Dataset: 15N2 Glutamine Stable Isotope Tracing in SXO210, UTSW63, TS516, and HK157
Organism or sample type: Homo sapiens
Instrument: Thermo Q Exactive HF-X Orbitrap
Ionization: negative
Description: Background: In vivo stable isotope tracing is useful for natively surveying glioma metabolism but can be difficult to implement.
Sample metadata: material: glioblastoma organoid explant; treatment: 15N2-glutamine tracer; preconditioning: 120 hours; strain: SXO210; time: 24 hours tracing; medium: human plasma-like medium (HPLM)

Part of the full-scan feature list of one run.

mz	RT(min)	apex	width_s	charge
119.035	1.11	4.2e6	5	-
389.291	1.11	3.5e6	7	1
473.218	1.11	3.1e6	9	1
312.291	1.11	3.0e6	10	1
311.295	1.11	2.9e6	11	1
548.016	1.11	2.1e6	9	1
339.327	1.11	1.8e6	8	-
255.224	1.11	1.4e6	9	-
367.358	1.11	1.2e6	10	1
434.266	1.11	1.1e6	5	1
459.326	1.11	1.0e6	7	1
167.836	1.11	1.0e6	5	-
786.282	1.11	9.5e5	10	-
205.159	1.11	8.5e5	7	-
768.311	1.11	8.3e5	9	1
169.834	1.11	8.2e5	5	-
418.325	1.11	8.2e5	6	-
283.264	1.13	2.4e8	11	1
94.981	1.13	4.3e7	5	-
374.245	1.13	1.7e7	8	1
281.248	1.13	8.5e6	11	1
282.280	1.13	3.9e6	11	1
279.233	1.13	1.8e6	11	1
284.260	1.13	1.5e6	9	1
548.318	1.13	1.1e6	10	1
341.269	1.13	9.5e5	14	-
311.974	1.13	9.3e5	11	-
498.321	1.13	8.7e5	11	-
135.945	1.15	4.0e7	11	1
265.148	1.15	2.7e7	14	1
297.153	1.15	2.2e7	14	1
163.061	1.15	1.2e7	14	-
105.960	1.15	9.9e6	7	-
298.943	1.15	7.1e6	11	1
101.061	1.15	5.8e6	16	1
96.970	1.15	4.3e6	28	-
269.248	1.15	4.0e6	14	1
255.308	1.15	2.5e6	10	1
473.282	1.15	2.5e6	11	1
89.043	1.15	2.2e6	26	-
309.174	1.15	1.9e6	11	1
516.029	1.15	1.6e6	10	1
279.163	1.15	1.6e6	14	1
223.028	1.15	1.5e6	11	-
291.200	1.15	1.5e6	15	1
421.226	1.15	1.4e6	12	1
114.936	1.15	1.4e6	9	-
218.986	1.15	1.3e6	8	-
337.205	1.15	1.3e6	11	-
353.200	1.15	1.2e6	10	1
225.200	1.15	1.2e6	12	-
165.058	1.15	1.1e6	6	-
98.967	1.15	9.7e5	28	-
326.270	1.15	9.4e5	11	-
122.033	1.15	7.7e5	40	-
311.168	1.17	5.7e7	15	1
325.184	1.17	5.4e7	14	1
339.200	1.17	4.7e7	14	1
236.096	1.17	9.5e6	10	1
293.179	1.17	7.1e6	11	1
166.054	1.17	4.9e6	12	-
116.928	1.17	3.0e6	84	-
346.033	1.17	2.7e6	10	-
277.184	1.17	2.3e6	11	1
307.195	1.17	1.8e6	12	-
91.022	1.17	1.5e6	18	-
321.210	1.17	1.3e6	10	-
332.174	1.17	1.2e6	10	2
499.364	1.17	9.6e5	10	1
309.153	1.17	9.5e5	10	-
305.215	1.17	9.4e5	14	-
323.190	1.17	8.7e5	11	-
254.249	1.17	8.2e5	10	-
239.129	1.17	7.9e5	11	-
341.179	1.17	7.7e5	7	-
255.233	1.18	3.1e8	14	1
165.041	1.18	4.5e6	26	1
249.153	1.18	2.1e6	10	1
283.174	1.18	1.7e6	10	1
351.221	1.18	1.6e6	23	1
211.134	1.18	1.0e6	14	-
164.061	1.18	1.0e6	34	-
96.960	1.18	9.1e5	23	-
94.981	1.20	4.9e7	7	-
241.217	1.20	5.4e6	15	1
301.217	1.20	3.8e6	17	1
253.217	1.20	2.6e6	12	1
297.243	1.20	1.8e6	17	1
226.181	1.20	1.3e6	15	1
171.102	1.20	1.2e6	19	-
227.201	1.22	1.3e7	14	1
299.201	1.22	3.0e6	18	1
255.226	1.22	2.4e6	5	-
283.256	1.22	1.8e6	11	-
256.240	1.22	1.3e6	14	-
269.212	1.24	2.0e6	12	1
149.061	1.24	1.2e6	23	-
165.058	1.24	1.1e6	6	-
149.009	1.24	1.0e6	25	-
445.186	1.24	9.5e5	11	-
94.981	1.26	5.1e7	5	-
669.458	1.26	2.2e6	20	1
255.310	1.26	2.1e6	8	1
162.982	1.26	1.4e6	15	-
303.233	1.26	1.2e6	15	-
313.175	1.26	7.7e5	16	-
255.159	1.28	1.6e6	6	-
213.186	1.28	1.6e6	17	1
114.936	1.28	1.5e6	8	-
194.906	1.28	1.0e6	3	-
94.981	1.30	5.3e7	6	-
269.139	1.30	2.1e6	16	-
299.259	1.30	1.3e6	22	1
239.092	1.30	8.8e5	15	1
379.252	1.30	7.7e5	17	-
199.170	1.32	9.8e6	8	1
193.090	1.32	1.4e6	6	-
293.176	1.34	3.9e6	16	1
96.977	1.34	1.6e6	16	-
257.176	1.35	8.8e5	17	-
135.945	1.37	3.8e7	9	-
109.942	1.37	1.1e6	57	-
163.061	1.39	8.5e6	16	-
236.105	1.39	1.5e6	18	1
255.227	1.39	1.1e6	9	-
135.945	1.41	4.1e7	11	-
137.940	1.41	1.6e7	47	-
139.938	1.41	2.1e6	66	-
297.147	1.41	2.1e6	15	1
185.154	1.41	1.2e6	17	-
655.443	1.41	1.0e6	22	1
296.036	1.45	3.6e6	9	1
96.977	1.45	1.5e6	7	-
271.228	1.45	1.3e6	17	-
83.025	1.45	1.1e6	9	-
641.427	1.45	9.6e5	17	1
94.981	1.47	5.9e7	10	-
433.332	1.47	2.1e6	24	-
171.139	1.49	6.4e6	14	1
94.998	1.51	8.5e5	27	-
94.981	1.54	6.3e7	5	-
157.123	1.54	4.7e7	5	-
76.970	1.54	9.5e6	8	-
146.025	1.54	3.8e6	10	1
96.977	1.54	2.0e6	49	-
114.936	1.54	1.9e6	8	-
225.007	1.54	8.2e5	68	-
249.032	1.56	6.4e6	9	1
166.054	1.56	6.0e6	28	-
215.129	1.56	1.6e6	13	1
150.002	1.56	1.6e6	10	-
253.144	1.56	1.4e6	17	-
209.154	1.56	1.2e6	15	-
158.127	1.60	7.4e6	11	1
157.123	1.62	8.7e7	10	1
94.981	1.62	6.3e7	13	-
121.030	1.62	7.4e6	3	-
163.061	1.62	5.8e6	14	-
138.019	1.62	5.1e6	9	1
114.936	1.62	2.2e6	10	-
167.020	1.62	1.7e6	143	-
98.949	1.64	3.9e6	3	-
193.100	1.66	1.4e6	10	-
157.087	1.66	1.1e6	15	-
76.970	1.68	8.4e6	5	-
98.949	1.70	9.3e6	8	-
100.946	1.70	2.6e6	8	-
169.087	1.71	1.8e6	9	-
209.095	1.71	1.5e6	10	1
157.125	1.73	1.3e6	10	-
201.113	1.75	8.9e5	15	-
221.082	1.77	1.6e7	9	1
143.108	1.77	8.3e6	10	1
114.936	1.79	1.9e6	8	-
94.963	1.79	9.1e5	31	-
112.985	1.85	2.2e6	7	-
196.025	1.87	1.6e6	7	1
473.282	1.87	1.4e6	10	1
177.092	1.87	9.4e5	11	-
421.226	1.89	8.6e5	10	1
213.964	1.90	4.4e7	8	1
298.943	1.90	2.7e6	10	-
265.148	1.92	1.4e7	8	1
134.007	1.92	9.4e5	8	-
307.195	1.92	8.4e5	10	1
173.118	1.92	8.2e5	7	-
339.200	1.94	2.5e7	11	1
192.049	1.94	1.3e7	5	-
326.187	1.94	6.0e6	11	1
312.172	1.94	4.7e6	13	1
207.012	1.94	3.8e6	5	-
293.179	1.94	3.3e6	10	1
327.180	1.94	1.3e6	14	-
378.140	1.94	1.3e6	13	1
313.164	1.94	1.1e6	14	-
309.174	1.94	1.0e6	10	-
279.163	1.94	9.3e5	8	-
312.291	1.94	8.9e5	11	-
246.039	1.96	6.6e6	8	1
115.076	1.96	5.4e6	10	1
